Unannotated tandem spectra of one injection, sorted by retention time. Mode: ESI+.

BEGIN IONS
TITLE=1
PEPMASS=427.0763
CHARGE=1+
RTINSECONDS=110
170.9963 9
189.0072 10
201.0067 15
219.0175 13
237.0274 7
243.0177 16
261.0280 100
265.0228 12
273.0280 11
279.0387 52
291.0385 19
321.0496 37
351.0598 6
427.0764 18
END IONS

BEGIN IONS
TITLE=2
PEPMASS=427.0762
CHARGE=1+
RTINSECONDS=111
170.9964 8
189.0069 11
201.0072 11
219.0177 10
237.0273 6
243.0174 15
261.0281 100
265.0226 15
273.0277 11
279.0386 50
291.0389 20
321.0495 39
351.0581 6
427.0755 17
END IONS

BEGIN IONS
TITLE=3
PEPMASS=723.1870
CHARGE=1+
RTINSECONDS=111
127.8742 6
186.8402 6
189.0072 7
261.0280 40
270.0338 7
273.0291 6
279.0387 23
291.0388 10
321.0490 34
351.0598 13
381.0697 49
399.0800 41
441.0909 100
456.1272 6
END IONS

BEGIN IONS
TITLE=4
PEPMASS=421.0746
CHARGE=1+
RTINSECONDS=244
60.0245 3
128.0706 17
129.0746 6
147.0441 19
169.0258 11
257.0260 6
275.0370 100
335.9522 9
336.0738 4
396.9286 5
421.0717 20
END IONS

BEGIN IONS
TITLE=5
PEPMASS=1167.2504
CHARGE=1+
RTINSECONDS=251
387.0375 21
405.0471 8
441.0490 6
453.0512 5
483.0585 9
501.0722 12
603.1053 5
621.1073 7
663.0800 31
681.0908 8
795.1217 53
888.8632 6
927.1664 100
1047.1992 16
END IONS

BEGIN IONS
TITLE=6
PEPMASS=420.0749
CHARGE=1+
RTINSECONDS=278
301.0706 11
331.0268 100
333.0426 11
402.0650 1
420.0743 10
END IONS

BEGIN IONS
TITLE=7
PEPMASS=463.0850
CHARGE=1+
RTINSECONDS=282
147.0441 28
169.0257 11
193.2286 5
223.0847 5
299.0360 10
317.0478 100
335.9489 7
335.9822 9
463.0851 17
END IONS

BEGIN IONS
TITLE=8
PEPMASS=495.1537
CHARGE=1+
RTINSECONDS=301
57.0109 2
70.9559 2
81.0992 3
119.1488 2
120.1113 3
147.0442 6
247.1297 4
251.2836 3
307.1212 13
349.1321 5
409.1521 100
427.1640 26
451.1910 39
END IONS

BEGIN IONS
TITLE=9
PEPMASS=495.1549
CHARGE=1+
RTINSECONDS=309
147.0432 4
212.1725 5
247.1319 4
284.8366 3
289.1121 8
307.1207 27
321.1385 4
349.1328 7
409.1529 100
427.1680 5
451.1572 39
END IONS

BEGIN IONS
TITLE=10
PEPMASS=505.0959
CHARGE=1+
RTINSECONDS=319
147.0441 27
169.0259 17
193.0471 2
239.0162 4
257.0274 3
271.0443 3
281.0265 5
299.0378 21
317.0479 20
341.0456 4
359.0583 100
445.0766 2
463.0858 6
505.0948 13
END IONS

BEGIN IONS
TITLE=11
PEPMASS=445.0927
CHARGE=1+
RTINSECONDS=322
121.9676 1
123.8985 1
204.8685 1
300.0628 44
311.0549 15
404.0777 2
413.0677 2
417.0962 1
427.0835 3
445.0917 100
END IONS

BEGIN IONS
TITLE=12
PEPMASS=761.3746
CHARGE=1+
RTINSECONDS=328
311.0186 10
337.0342 7
340.1424 23
353.0300 9
358.1532 100
371.0405 8
376.1637 9
379.0433 10
393.0971 12
400.1638 29
413.0494 8
419.1141 7
439.0654 9
453.1179 10
END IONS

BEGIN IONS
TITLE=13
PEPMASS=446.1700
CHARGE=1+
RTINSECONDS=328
57.0342 5
228.0182 8
244.0132 6
262.0233 5
272.0069 22
284.0804 12
290.0177 5
298.0233 5
302.0892 10
336.0867 4
340.1426 18
358.1533 100
376.1633 8
381.1695 5
END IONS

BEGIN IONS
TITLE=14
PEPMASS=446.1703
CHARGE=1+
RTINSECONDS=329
228.0185 10
244.0126 11
246.0284 6
272.0067 18
284.0810 11
290.0188 8
298.0216 6
302.0914 9
335.9860 8
336.0227 9
340.1429 16
358.1535 100
381.1707 7
400.1641 6
END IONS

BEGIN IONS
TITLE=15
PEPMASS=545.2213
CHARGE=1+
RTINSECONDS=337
88.0390 2
88.8994 2
147.0445 5
181.0278 3
297.1669 10
335.6570 3
336.1097 7
459.2192 8
501.2302 75
545.2207 100
END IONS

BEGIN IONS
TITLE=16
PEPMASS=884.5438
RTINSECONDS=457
474.2027 4
533.2180 17
534.2232 9
545.2178 31
547.2337 16
548.2373 7
562.2565 7
574.2196 4
605.2390 35
606.2465 29
607.2531 12
608.2580 11
852.5165 7
884.5437 100
END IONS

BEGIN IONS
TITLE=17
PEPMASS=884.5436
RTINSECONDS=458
533.2175 17
534.2249 8
545.2182 31
547.2334 18
548.2362 10
562.2551 6
574.2211 4
605.2390 33
606.2462 29
607.2540 16
608.2573 12
852.5161 7
856.5426 3
884.5432 100
END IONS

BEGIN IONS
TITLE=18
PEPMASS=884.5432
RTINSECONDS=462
473.1972 3
474.2038 3
533.2175 16
534.2241 8
545.2183 31
547.2337 19
548.2367 10
562.2567 6
605.2391 34
606.2462 27
607.2538 15
608.2578 13
852.5188 6
884.5433 100
END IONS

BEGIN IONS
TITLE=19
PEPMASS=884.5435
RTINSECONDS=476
533.2177 19
534.2246 9
545.2182 34
546.2220 4
547.2338 14
548.2374 5
562.2571 6
574.2215 4
605.2391 36
606.2462 28
607.2540 9
608.2584 8
852.5171 7
884.5435 100
END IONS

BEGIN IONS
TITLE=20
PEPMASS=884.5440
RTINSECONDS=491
517.2245 3
533.2169 16
534.2231 7
545.2181 34
547.2338 15
548.2363 6
562.2573 6
574.2214 5
605.2392 35
606.2462 30
607.2533 11
608.2581 7
852.5198 6
884.5445 100
END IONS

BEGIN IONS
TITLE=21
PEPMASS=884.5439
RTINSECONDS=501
473.1971 3
533.2175 16
534.2249 8
545.2186 29
547.2346 13
548.2361 6
562.2568 7
574.2188 4
605.2393 31
606.2466 27
607.2545 12
608.2578 9
852.5167 8
884.5447 100
END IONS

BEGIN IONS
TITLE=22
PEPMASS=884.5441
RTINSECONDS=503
473.1977 4
533.2173 18
534.2245 8
545.2184 34
547.2339 15
548.2376 6
562.2598 6
574.2194 5
605.2397 32
606.2458 27
607.2541 11
608.2582 9
852.5146 7
884.5450 100
END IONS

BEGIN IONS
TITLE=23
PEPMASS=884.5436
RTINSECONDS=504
473.1982 4
533.2175 18
534.2233 8
545.2183 34
547.2339 15
548.2365 7
562.2579 6
574.2183 4
605.2393 36
606.2460 28
607.2535 12
608.2580 11
852.5154 7
884.5447 100
END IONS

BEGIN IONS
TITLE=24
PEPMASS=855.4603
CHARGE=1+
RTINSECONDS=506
201.0071 4
264.9675 8
282.9791 29
300.9899 25
313.2735 13
317.1785 12
335.2573 12
341.0215 5
577.2349 81
595.2454 21
599.2192 79
617.2340 7
618.2604 10
855.4586 100
END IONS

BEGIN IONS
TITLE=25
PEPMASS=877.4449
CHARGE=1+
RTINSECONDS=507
240.9664 5
264.9707 8
282.9789 15
300.9892 11
317.1799 11
335.2581 13
359.0345 5
364.3477 5
599.2195 100
617.2330 12
643.9665 5
693.9551 4
760.5424 5
877.4435 58
END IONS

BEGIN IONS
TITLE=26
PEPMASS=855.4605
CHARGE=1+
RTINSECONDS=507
264.9695 7
282.9785 25
300.9893 19
313.2728 11
317.1777 12
335.2582 16
347.3857 8
359.0269 9
494.0093 8
577.2348 100
595.2465 27
599.2170 82
617.2250 11
855.4581 98
END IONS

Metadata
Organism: Bowiea volubilis
Mass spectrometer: Orbitrap Fusion
Material: leaf
Setting: botanical garden, adult live plants
Dataset: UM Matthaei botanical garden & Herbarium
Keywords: Plant peptides
